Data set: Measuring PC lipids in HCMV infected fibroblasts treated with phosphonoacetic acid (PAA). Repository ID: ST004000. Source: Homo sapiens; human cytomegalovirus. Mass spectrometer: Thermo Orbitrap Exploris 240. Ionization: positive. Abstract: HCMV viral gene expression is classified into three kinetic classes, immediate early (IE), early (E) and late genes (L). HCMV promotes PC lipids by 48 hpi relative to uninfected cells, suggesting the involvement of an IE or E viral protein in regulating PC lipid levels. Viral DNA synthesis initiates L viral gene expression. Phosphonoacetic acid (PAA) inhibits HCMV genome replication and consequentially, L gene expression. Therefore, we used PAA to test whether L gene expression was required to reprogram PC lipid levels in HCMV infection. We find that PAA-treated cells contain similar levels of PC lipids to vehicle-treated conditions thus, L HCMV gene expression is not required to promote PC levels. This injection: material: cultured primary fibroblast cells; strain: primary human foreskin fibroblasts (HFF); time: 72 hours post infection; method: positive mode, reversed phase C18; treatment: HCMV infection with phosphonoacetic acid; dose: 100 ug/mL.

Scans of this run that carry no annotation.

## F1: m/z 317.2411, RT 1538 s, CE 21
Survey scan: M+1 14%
[102.128=100  93.029=25  148.943=23]

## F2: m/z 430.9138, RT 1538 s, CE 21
[203.085=100  158.964=40  98.984=30  162.157=15  360.961=14  228.803=14  83.973=13  158.064=13]

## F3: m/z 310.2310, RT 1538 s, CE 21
[310.231=100  207.185=39  125.107=21  209.201=16  81.906=16  68.982=16  227.164=15]

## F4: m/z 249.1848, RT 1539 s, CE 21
[203.085=100  249.184=66  112.981=14]

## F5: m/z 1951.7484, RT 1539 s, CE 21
[1372.381=100  1294.197=94  1208.419=84  154.384=79  1770.188=78  1297.893=73  189.453=67]

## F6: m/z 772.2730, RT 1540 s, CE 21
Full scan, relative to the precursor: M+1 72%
[772.273=100  239.095=49  248.889=39  460.344=38  246.207=35  304.272=34  306.302=34  348.841=32]

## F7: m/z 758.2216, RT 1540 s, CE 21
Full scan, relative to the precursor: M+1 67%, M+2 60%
[758.222=100  299.062=28  359.028=18  415.036=14  355.069=14  429.090=12  503.110=10  281.051=10  203.086=10  167.056=7  225.043=6  149.045=5  239.094=5  341.019=5]

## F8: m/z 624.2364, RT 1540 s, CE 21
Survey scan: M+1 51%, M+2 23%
[624.238=100  295.104=52  239.095=28  487.392=27  422.782=27  314.773=24  545.339=24  109.933=23  137.041=23]

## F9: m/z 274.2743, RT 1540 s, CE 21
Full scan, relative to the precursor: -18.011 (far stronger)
[274.274=100  203.085=64  246.005=13]

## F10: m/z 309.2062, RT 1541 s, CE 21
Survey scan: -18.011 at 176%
[309.206=100  68.458=40  67.326=36  71.837=36  131.278=36  53.865=33  77.933=33  113.153=32]

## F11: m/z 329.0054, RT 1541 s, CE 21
[136.142=100  64.023=92  299.166=91  287.258=89  154.936=88]

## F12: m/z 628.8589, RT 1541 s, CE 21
[203.085=100  625.120=22  160.147=20  544.677=20  183.822=18  336.345=17]
